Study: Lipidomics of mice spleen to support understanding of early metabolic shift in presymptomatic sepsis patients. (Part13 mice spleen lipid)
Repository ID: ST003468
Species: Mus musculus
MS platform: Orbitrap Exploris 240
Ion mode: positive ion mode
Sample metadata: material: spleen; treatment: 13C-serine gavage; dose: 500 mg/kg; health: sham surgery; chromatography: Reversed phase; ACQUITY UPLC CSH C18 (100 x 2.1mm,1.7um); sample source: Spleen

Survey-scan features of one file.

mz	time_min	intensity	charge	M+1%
828.692	13.57	4.8e5	-	-
686.441	13.57	4.6e5	-	-
1038.319	13.58	2.1e6	1	90
1139.254	13.58	1.4e6	-	-
990.240	13.58	9.7e5	-	-
889.234	13.58	7.6e5	-	-
892.298	13.59	2.3e6	1	82
876.684	13.59	2.2e6	1	31
806.605	13.59	1.9e6	1	67
359.029	13.60	2.4e6	1	35
800.653	13.60	2.3e6	-	-
1173.338	13.60	1.9e6	-	-
1148.460	13.60	1.8e6	-	-
972.734	13.60	1.3e6	-	-
1133.301	13.60	1.3e6	-	-
903.654	13.60	1.3e6	1	70
826.666	13.60	1.1e6	1	64
429.089	13.60	8.7e5	-	-
1370.362	13.60	8.7e5	1	114
890.233	13.60	8.3e5	-	-
225.043	13.60	6.8e5	-	-
371.101	13.60	5.3e5	-	-
299.062	13.61	2.6e6	-	-
824.614	13.61	2.0e6	1	69
268.978	13.61	1.6e6	-	-
285.010	13.61	1.2e6	-	-
802.572	13.61	1.0e6	-	-
287.086	13.61	1.0e6	-	-
286.836	13.61	1.0e6	-	-
227.450	13.61	9.8e5	-	-
286.586	13.61	9.0e5	-	-
1131.306	13.61	7.4e5	-	-
286.578	13.61	5.2e5	-	-
540.448	13.61	4.3e5	-	-
1250.284	13.62	2.2e6	1	107
1111.287	13.62	1.8e6	-	-
897.635	13.62	6.6e5	-	-
1194.222	13.64	2.3e6	1	99
801.656	13.64	1.1e6	-	-
696.240	13.64	8.9e5	-	-
1161.343	13.64	6.9e5	-	-
981.334	13.65	2.1e6	1	55
693.564	13.65	1.9e6	1	37
980.333	13.65	1.5e6	-	-
952.301	13.65	1.5e6	-	-
1119.224	13.65	8.5e5	-	-
819.192	13.65	6.9e5	-	-
680.481	13.66	2.4e6	-	-
1162.282	13.66	9.8e5	1	99
732.590	13.66	9.5e5	1	36
1176.288	13.66	8.5e5	-	-
313.274	13.66	7.1e5	-	-
628.587	13.66	6.6e5	-	-
1121.221	13.66	5.2e5	-	-
1299.344	13.66	4.5e5	-	-
999.290	13.66	4.4e5	-	-
569.514	13.66	4.1e5	-	-
639.659	13.66	2.5e5	-	-
1164.282	13.67	1.2e6	1	57
1140.250	13.67	6.0e5	-	-
1179.283	13.67	5.8e5	1	77
682.486	13.67	3.4e5	-	-
1220.040	13.67	3.0e5	-	-
452.394	13.67	2.6e5	-	-
476.306	13.67	2.5e5	-	-
1158.183	13.67	2.4e5	-	-
804.489	13.67	2.2e5	-	-
651.532	13.68	1.2e6	1	45
646.577	13.68	1.0e6	1	47
1132.273	13.68	9.7e5	1	111
629.551	13.68	8.0e5	1	50
892.744	13.68	3.9e5	-	-
653.467	13.68	3.7e5	-	-
1209.280	13.68	3.6e5	-	-
1155.187	13.68	2.8e5	-	-
1115.336	13.68	2.1e5	-	-
1443.257	13.70	2.0e6	1	117
1386.193	13.70	1.8e6	1	132
842.664	13.70	1.8e6	1	50
1442.256	13.70	1.3e6	-	-
1186.018	13.70	1.2e6	1	71
839.701	13.70	5.0e5	1	45
1414.222	13.70	3.1e5	1	123
1268.250	13.70	2.9e5	1	80
833.608	13.70	2.4e5	-	-
1428.234	13.70	2.1e5	1	124
782.606	13.71	1.9e6	1	47
756.592	13.71	5.6e5	1	52
804.588	13.71	3.1e5	-	-
679.482	13.71	2.6e5	-	-
1212.034	13.72	1.3e6	1	88
654.604	13.72	9.0e5	1	43
577.519	13.72	6.8e5	1	37
595.530	13.72	4.1e5	-	-
641.591	13.72	4.0e5	-	-
668.618	13.72	3.7e5	1	62
771.638	13.72	3.6e5	1	50
808.622	13.72	3.2e5	-	-
228.105	13.72	2.8e5	-	-
846.624	13.72	2.5e5	-	-
1122.219	13.72	2.4e5	-	-
1044.223	13.72	2.3e5	-	-
892.679	13.73	1.6e6	1	65
690.603	13.73	1.6e6	1	46
704.618	13.73	1.5e6	1	52
950.323	13.73	1.0e6	1	96
964.333	13.73	6.5e5	1	74
978.354	13.73	6.2e5	1	83
613.462	13.73	5.8e5	-	-
686.550	13.73	2.9e5	-	-
341.305	13.73	2.7e5	-	-
729.498	13.73	2.3e5	-	-
1338.188	13.74	7.4e5	1	101
1324.173	13.74	6.4e5	1	123
769.596	13.74	3.9e5	-	-
468.389	13.74	3.5e5	-	-
718.635	13.74	2.4e5	-	-
1303.131	13.74	2.4e5	-	-
1344.333	13.74	2.3e5	-	-
484.384	13.74	2.3e5	-	-
702.413	13.74	2.1e5	-	-
908.279	13.76	5.3e5	-	-
1208.284	13.76	4.0e5	-	-
744.671	13.76	3.9e5	-	-
730.657	13.76	3.5e5	-	-
1210.275	13.76	3.2e5	-	-
1265.342	13.76	2.3e5	-	-
785.571	13.76	2.2e5	-	-
664.457	13.77	1.7e6	-	-
688.612	13.77	1.7e6	1	51
889.233	13.77	1.5e6	-	-
969.316	13.77	1.3e6	-	-
681.484	13.77	1.1e6	-	-
866.664	13.77	1.0e6	1	52
945.200	13.77	9.3e5	1	90
929.223	13.77	8.8e5	-	-
930.219	13.77	8.5e5	-	-
931.220	13.77	8.3e5	1	80
909.278	13.77	5.9e5	1	69
653.571	13.77	5.8e5	-	-
1264.063	13.77	4.1e5	1	86
828.648	13.77	2.9e5	-	-
1043.225	13.77	2.3e5	-	-
890.234	13.78	1.6e6	1	88
680.619	13.78	1.0e6	1	48
1132.274	13.78	9.3e5	1	107
666.604	13.78	7.9e5	1	63
603.535	13.78	7.2e5	1	33
764.640	13.78	6.5e5	1	64
339.289	13.78	6.4e5	-	-
1446.158	13.78	6.3e5	1	104
1243.176	13.78	6.3e5	-	-
621.546	13.78	5.2e5	-	-
817.193	13.78	5.0e5	1	73
1025.217	13.78	3.5e5	-	-
1024.218	13.78	3.2e5	-	-
820.702	13.78	2.5e5	-	-
1198.707	13.78	2.5e5	1	117
1000.289	13.78	2.4e5	-	-
706.497	13.78	2.4e5	1	60
694.634	13.78	2.3e5	-	-
601.518	13.78	2.3e5	-	-
892.542	13.78	2.1e5	-	-
1023.219	13.79	2.5e5	-	-
711.516	13.79	2.5e5	-	-
1058.256	13.80	2.0e6	1	96
1114.314	13.80	6.4e5	1	85
665.461	13.80	4.6e5	-	-
848.720	13.80	4.1e5	-	-
758.606	13.80	3.4e5	1	46
1087.285	13.80	2.8e5	1	71
746.326	13.80	2.8e5	-	-
1224.329	13.80	2.2e5	-	-
1345.240	13.80	2.1e5	-	-
852.685	13.81	3.8e5	1	71
616.564	13.82	2.1e6	1	41
620.598	13.82	1.3e6	-	-
774.601	13.82	7.5e5	1	50
790.656	13.82	6.3e5	1	52
602.588	13.82	4.5e5	-	-
643.581	13.82	3.8e5	-	-
632.538	13.82	3.5e5	-	-
1370.164	13.82	2.8e5	1	119
694.691	13.82	2.6e5	-	-
1197.138	13.82	2.1e5	1	107
576.572	13.83	1.5e6	1	36
1144.221	13.83	1.2e6	1	61
1143.222	13.83	1.0e6	-	-
868.680	13.83	9.9e5	1	58
667.671	13.83	8.6e5	1	60
795.612	13.83	6.5e5	1	56
1428.225	13.83	5.7e5	1	62
1427.226	13.83	3.7e5	-	-
811.585	13.83	3.6e5	-	-
846.718	13.83	3.0e5	-	-
696.240	13.83	2.9e5	-	-
1140.735	13.83	2.5e5	-	-
610.184	13.83	2.4e5	-	-
708.512	13.84	2.3e6	1	48
1204.239	13.84	2.1e6	1	103
848.638	13.84	1.4e6	1	54
792.671	13.84	1.4e6	1	48
1218.255	13.84	1.1e6	1	106
1142.221	13.84	9.0e5	-	-
1257.107	13.84	7.9e5	1	120
1263.193	13.84	5.4e5	-	-
837.680	13.84	5.3e5	-	-
1041.249	13.84	4.9e5	-	-
869.754	13.84	4.4e5	-	-
1039.251	13.84	4.1e5	1	95
1202.226	13.84	3.8e5	1	108
900.649	13.84	3.6e5	-	-
800.616	13.84	3.2e5	-	-
1217.238	13.84	3.0e5	-	-
1199.139	13.84	2.7e5	-	-
1042.229	13.84	2.4e5	-	-
1120.225	13.84	2.4e5	-	-
760.463	13.84	2.2e5	1	60
1277.204	13.84	2.1e5	-	-
1278.222	13.86	1.9e6	1	125
666.603	13.86	7.9e5	-	-
883.771	13.86	5.2e5	1	44
1159.363	13.86	4.8e5	1	93
1244.139	13.86	4.1e5	1	67
756.635	13.86	3.3e5	-	-
950.801	13.86	3.2e5	1	59
304.300	13.86	2.8e5	-	-
922.771	13.86	2.4e5	-	-
664.588	13.87	2.3e6	1	50
722.528	13.87	1.8e6	-	-
789.684	13.87	6.9e5	1	61
1325.319	13.87	3.8e5	1	72
822.625	13.87	3.7e5	-	-
724.534	13.87	3.0e5	-	-
1053.210	13.87	3.0e5	-	-
692.619	13.87	2.5e5	-	-
558.421	13.87	2.3e5	-	-
1082.255	13.88	2.1e6	1	104
669.544	13.88	1.6e6	1	41
1054.222	13.88	8.2e5	1	92
1069.240	13.88	8.2e5	1	76
685.517	13.88	7.7e5	1	42
1444.381	13.88	7.6e5	1	112
1068.240	13.88	6.4e5	-	-
1270.264	13.88	5.3e5	1	59
1322.327	13.88	3.1e5	1	90
361.366	13.88	2.7e5	-	-
1341.335	13.89	4.4e5	-	-
1210.273	13.89	2.9e5	1	87
684.569	13.90	2.1e6	1	43
698.256	13.90	2.0e6	1	63
723.532	13.90	9.7e5	-	-
808.619	13.90	7.9e5	-	-
706.691	13.90	6.8e5	-	-
300.145	13.91	5.0e5	-	-
620.598	13.92	2.2e6	1	49
642.580	13.92	1.2e6	1	55
1116.336	13.92	1.2e6	-	-
1104.317	13.92	9.6e5	-	-
827.700	13.92	8.8e5	-	-
693.688	13.92	8.1e5	-	-
684.203	13.92	5.8e5	-	-
1388.288	13.92	4.9e5	-	-
1119.326	13.92	4.6e5	-	-
1221.199	13.93	2.6e6	3	115
1221.492	13.93	2.1e6	-	-
203.086	13.93	2.1e6	-	-
359.029	13.93	1.6e6	-	-
1311.195	13.93	1.5e6	1	104
1224.526	13.93	1.4e6	-	-
1247.358	13.93	1.4e6	-	-
1187.308	13.93	1.3e6	-	-
1310.194	13.93	1.0e6	-	-
1366.259	13.93	9.6e5	1	122
1185.312	13.93	9.4e5	1	111
1189.311	13.93	8.2e5	-	-
602.588	13.93	8.0e5	-	-
305.342	13.93	7.4e5	-	-
1087.325	13.93	7.3e5	1	80
701.409	13.93	7.1e5	-	-
305.091	13.93	6.9e5	-	-
227.450	13.93	6.8e5	-	-
429.089	13.93	6.7e5	-	-
305.332	13.93	5.9e5	-	-
1235.361	13.93	5.6e5	-	-
1116.243	13.94	2.6e6	1	98
1241.273	13.94	2.3e6	1	118
355.070	13.94	1.9e6	-	-
1172.306	13.94	1.7e6	-	-
1205.325	13.94	9.1e5	1	106
268.978	13.94	8.7e5	-	-
305.592	13.94	7.8e5	-	-
823.667	13.94	7.6e5	-	-
1447.256	13.94	6.2e5	-	-
438.379	13.94	4.6e5	-	-
223.064	13.94	3.1e5	-	-
299.062	13.95	1.4e6	-	-
764.574	13.95	1.2e6	-	-
1162.284	13.95	8.6e5	1	80
610.625	13.95	7.0e5	-	-
285.010	13.95	6.9e5	-	-
1141.209	13.95	6.8e5	1	102
1155.183	13.95	6.6e5	-	-
1140.209	13.95	5.5e5	-	-
295.957	13.95	3.7e5	-	-
1332.226	13.96	7.4e5	-	-
1068.367	13.97	2.7e6	1	105
999.289	13.97	9.0e5	-	-
938.304	13.97	8.4e5	1	63
1041.192	13.97	7.9e5	-	-
1081.361	13.97	7.5e5	-	-
1298.237	13.97	5.7e5	-	-
1342.334	13.97	5.7e5	-	-
964.253	13.97	5.2e5	-	-
283.175	13.97	4.0e5	-	-
1114.342	13.99	1.8e6	1	67
828.650	13.99	1.6e6	1	61
1082.376	13.99	1.6e6	1	83
1445.258	13.99	1.4e6	-	-
1112.339	13.99	1.2e6	-	-
1391.192	13.99	1.1e6	1	41
983.297	13.99	1.1e6	1	88
982.296	13.99	1.0e6	-	-
936.307	13.99	1.0e6	-	-
833.606	13.99	8.0e5	-	-
998.288	13.99	7.7e5	-	-
1280.223	13.99	7.4e5	1	71
1242.175	13.99	7.4e5	-	-
1278.221	13.99	5.5e5	-	-
1284.276	13.99	5.1e5	1	115
1309.297	13.99	4.4e5	1	73
751.561	13.99	4.0e5	-	-
1355.256	13.99	3.9e5	-	-
1341.335	13.99	3.3e5	-	-
884.712	13.99	2.8e5	-	-
361.366	13.99	2.6e5	-	-
1113.340	14.00	1.4e6	-	-
1323.324	14.00	9.9e5	-	-
1327.318	14.00	3.5e5	1	67
628.551	14.00	2.9e5	-	-
669.543	14.00	2.8e5	-	-
702.413	14.00	2.8e5	-	-
744.241	14.01	5.2e5	1	71
1072.306	14.01	4.9e5	-	-
664.588	14.01	4.6e5	-	-
611.628	14.01	2.4e5	-	-
808.623	14.02	7.2e5	1	47
1211.284	14.02	2.9e5	-	-
1159.365	14.02	2.5e5	-	-
626.572	14.02	2.3e5	-	-
776.653	14.03	1.3e6	1	50
1140.734	14.03	1.3e6	1	85
1203.225	14.03	6.5e5	-	-
1067.645	14.03	6.0e5	1	75
686.440	14.03	5.7e5	-	-
1039.252	14.03	3.6e5	1	86
966.318	14.03	3.2e5	1	94
543.340	14.03	2.5e5	-	-
1372.362	14.03	2.5e5	-	-
1084.670	14.03	2.4e5	-	-
611.185	14.03	2.2e5	-	-
1218.255	14.04	2.4e6	1	112
1104.318	14.04	1.3e6	1	52
1103.319	14.04	1.1e6	-	-
1102.318	14.04	1.0e6	-	-
1081.237	14.04	1.0e6	1	64
1117.335	14.04	9.4e5	1	87
593.598	14.04	9.3e5	1	42
1095.217	14.04	9.3e5	1	78
1080.241	14.04	7.3e5	-	-
1197.139	14.04	6.4e5	1	115
1202.225	14.04	4.3e5	-	-
1159.183	14.04	4.1e5	1	108
596.598	14.04	3.4e5	-	-
668.620	14.04	2.9e5	-	-
1217.237	14.04	2.8e5	-	-
615.579	14.04	2.2e5	-	-
540.447	14.04	2.2e5	-	-
666.687	14.05	9.3e5	1	46
724.535	14.05	2.8e5	-	-
639.659	14.05	2.8e5	-	-
812.697	14.05	2.4e5	-	-
966.226	14.06	9.9e5	-	-
967.227	14.06	9.9e5	1	88
224.128	14.06	2.9e5	-	-
652.588	14.06	2.9e5	-	-
752.562	14.06	2.6e5	-	-
878.700	14.07	6.6e5	1	59
828.685	14.07	3.8e5	1	64
1000.289	14.08	6.2e5	-	-
672.594	14.08	3.8e5	-	-
677.549	14.08	3.6e5	-	-
760.667	14.08	2.6e5	-	-
693.521	14.08	2.2e5	-	-
884.713	14.09	5.8e5	1	52
653.548	14.09	5.2e5	-	-
631.565	14.09	2.9e5	-	-
833.605	14.11	5.9e5	1	55
758.606	14.11	5.5e5	1	66
852.685	14.11	5.3e5	1	53
